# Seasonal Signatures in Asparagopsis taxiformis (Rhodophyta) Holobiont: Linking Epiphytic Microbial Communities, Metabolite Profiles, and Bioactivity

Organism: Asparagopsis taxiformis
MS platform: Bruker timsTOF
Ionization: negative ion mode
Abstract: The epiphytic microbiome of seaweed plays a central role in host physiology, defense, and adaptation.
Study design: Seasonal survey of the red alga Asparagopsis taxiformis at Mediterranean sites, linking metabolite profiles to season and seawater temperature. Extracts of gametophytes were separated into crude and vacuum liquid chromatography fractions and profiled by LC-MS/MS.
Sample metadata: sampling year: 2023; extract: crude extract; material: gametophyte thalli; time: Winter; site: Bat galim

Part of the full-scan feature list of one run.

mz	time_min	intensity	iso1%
849.5766	10.95	3.0e3	-
735.5274	10.95	2.7e3	72
124.9916	10.95	2.0e3	-
755.4289	10.95	1.7e3	-
669.4091	10.95	1.5e3	-
724.4571	10.98	2.6e3	70
288.7791	10.98	2.3e3	-
311.1179	10.98	2.2e3	-
144.9649	10.98	2.2e3	-
363.1854	10.98	1.9e3	-
665.4906	10.98	1.6e3	-
325.1852	10.98	1.6e3	-
403.3255	11.01	3.5e3	-
127.0016	11.01	3.3e3	-
539.3272	11.01	3.1e3	-
561.4387	11.01	2.9e3	-
443.1424	11.01	2.4e3	-
196.9108	11.01	2.4e3	-
510.2636	11.01	2.2e3	-
411.1701	11.01	1.9e3	-
421.1493	11.01	1.7e3	-
365.2192	11.01	1.6e3	-
653.3610	11.01	1.3e3	-
351.2037	11.04	3.6e3	-
590.4800	11.04	2.3e3	-
320.9988	11.04	2.2e3	-
845.6374	11.04	2.2e3	-
174.8412	11.04	1.6e3	-
302.9878	11.04	1.4e3	-
740.6067	11.04	1.4e3	-
625.4005	11.04	1.3e3	-
187.8771	11.04	1.3e3	-
294.1799	11.04	1.3e3	-
241.0751	11.06	3.7e3	-
141.0172	11.06	3.2e3	-
218.8314	11.06	3.0e3	-
726.6262	11.06	2.7e3	-
117.9288	11.06	2.3e3	-
733.4374	11.06	1.7e3	-
531.3739	11.06	1.5e3	-
681.6238	11.06	1.5e3	-
418.3439	11.06	1.5e3	-
749.5431	11.06	1.2e3	-
456.2697	11.09	2.3e3	-
100.9337	11.09	2.1e3	-
955.4657	11.09	1.3e3	-
383.3531	11.09	1.3e3	-
664.4908	11.12	3.5e3	-
556.3027	11.12	3.5e3	-
949.4677	11.12	3.5e3	51
759.6184	11.12	3.2e3	-
703.3005	11.12	3.1e3	-
391.0214	11.12	3.1e3	-
680.3183	11.12	2.9e3	-
452.0178	11.12	2.8e3	-
405.0369	11.12	2.5e3	-
666.3045	11.12	2.4e3	-
129.0559	11.12	1.9e3	-
834.6797	11.12	1.3e3	-
913.4934	11.12	1.3e3	-
692.2645	11.14	3.7e3	-
172.8433	11.14	3.1e3	-
332.2962	11.14	2.2e3	-
536.2960	11.14	1.6e3	-
529.4634	11.14	1.6e3	-
526.3137	11.14	1.5e3	-
171.1392	11.14	1.5e3	-
951.6244	11.17	3.5e3	-
674.2888	11.17	2.7e3	-
214.8353	11.17	2.4e3	-
580.3039	11.17	1.5e3	-
837.5386	11.19	2.1e3	-
851.5534	11.19	1.5e3	-
130.9442	11.21	1.6e3	-
672.2935	11.21	1.5e3	-
797.4620	11.21	1.5e3	-
411.3849	11.25	2.5e3	-
381.3742	11.25	1.5e3	-
750.4547	11.26	2.6e3	63
796.4597	11.28	3.0e3	-
718.6000	11.28	1.4e3	-
236.1062	11.28	1.2e3	-
843.5273	11.30	2.1e3	-
786.4311	11.34	3.2e3	48
720.3189	11.34	2.2e3	-
595.4743	11.34	1.5e3	-
236.1062	11.41	1.2e3	-
298.2398	11.43	1.7e3	-
570.2435	11.43	1.6e3	-
793.5114	11.45	2.1e3	-
363.3276	11.45	1.9e3	-
430.1619	11.49	3.0e3	-
672.2748	11.51	2.5e3	-
391.0218	11.51	1.9e3	-
640.4725	11.53	2.3e3	-
556.3028	11.53	2.0e3	-
536.2956	11.53	1.7e3	-
305.0041	11.53	1.6e3	-
332.2965	11.53	1.3e3	-
405.0369	11.56	1.8e3	-
456.2702	11.56	1.7e3	-
703.3006	11.56	1.6e3	-
234.9210	11.58	1.8e3	-
174.9543	11.60	1.9e3	-
259.1922	11.60	1.8e3	-
695.4287	11.61	3.0e3	-
643.4590	11.61	2.2e3	-
156.9437	11.63	1.7e3	-
314.8942	11.65	1.9e3	-
239.9122	11.67	2.6e3	-
316.8899	11.67	2.4e3	-
320.8818	11.67	2.3e3	-
100.9681	11.67	2.3e3	-
176.9497	11.69	3.2e3	-
378.8529	11.69	3.0e3	-
374.8610	11.69	2.6e3	-
567.4837	11.69	1.8e3	-
298.8795	11.69	1.7e3	-
382.8403	11.71	1.6e3	-
180.9412	11.72	3.1e3	-
158.9388	11.72	1.8e3	-
276.8755	11.74	3.0e3	-
156.9554	11.78	1.5e3	-
116.9623	11.78	1.2e3	-
188.9060	11.79	1.4e3	-
248.8958	11.83	1.8e3	-
180.9267	11.85	2.7e3	-
119.9472	11.87	2.0e3	-
368.8374	11.87	1.5e3	-
116.9727	11.88	2.0e3	-
354.8599	11.90	2.3e3	-
288.8885	11.90	1.8e3	-
458.8287	11.92	2.6e3	-
120.9489	11.92	1.7e3	-
498.8215	11.97	1.5e3	-
114.9346	12.03	2.6e3	-
145.9713	12.03	1.7e3	-
240.8714	12.03	1.4e3	-
734.7370	12.05	1.8e3	-
668.7687	12.05	1.5e3	-
253.0939	12.05	1.3e3	-
930.6910	12.08	3.0e3	-
381.8744	12.08	2.3e3	-
652.7904	12.08	1.9e3	-
596.7863	12.08	1.6e3	-
162.8945	12.08	1.4e3	-
637.7791	12.08	1.3e3	-
840.7007	12.10	2.2e3	-
534.8179	12.10	1.6e3	-
785.7372	12.10	1.1e3	-
673.7682	12.12	2.8e3	-
693.7650	12.12	2.3e3	71
482.8723	12.12	2.0e3	-
679.7727	12.12	1.9e3	-
626.7904	12.12	1.7e3	-
768.7367	12.12	1.7e3	-
791.7422	12.12	1.6e3	-
348.3891	12.12	1.5e3	-
526.8305	12.12	1.5e3	-
648.7701	12.12	1.4e3	-
540.8215	12.14	2.2e3	-
732.7540	12.14	1.5e3	-
740.7432	12.14	1.3e3	-
142.9963	12.16	1.9e3	-
348.8893	12.16	1.6e3	-
593.8068	12.16	1.5e3	-
946.6643	12.16	1.3e3	-
441.8649	12.16	1.3e3	-
726.7496	12.18	3.0e3	-
328.8895	12.18	1.7e3	-
758.7547	12.18	1.6e3	-
522.8656	12.18	1.1e3	-
620.7865	12.19	3.7e3	-
522.8076	12.19	2.7e3	-
738.7595	12.19	2.6e3	-
373.8859	12.19	2.4e3	-
428.8570	12.19	2.3e3	-
715.7572	12.19	1.6e3	-
654.7873	12.19	1.5e3	-
608.7941	12.19	1.5e3	-
852.7156	12.19	1.4e3	-
458.9111	12.19	1.3e3	-
864.7181	12.19	1.2e3	-
628.7725	12.21	2.8e3	-
562.8015	12.21	2.3e3	-
160.9498	12.21	2.2e3	-
204.9712	12.21	2.0e3	-
425.8491	12.21	2.0e3	-
746.7480	12.21	2.0e3	-
576.8068	12.21	1.6e3	-
832.7154	12.21	1.6e3	-
779.7318	12.21	1.5e3	-
372.8680	12.21	1.5e3	-
735.7540	12.21	1.4e3	-
743.7432	12.21	1.4e3	-
355.8745	12.23	3.4e3	-
246.9433	12.23	2.6e3	-
771.7443	12.23	2.2e3	-
662.7708	12.23	1.8e3	-
314.9014	12.23	1.5e3	-
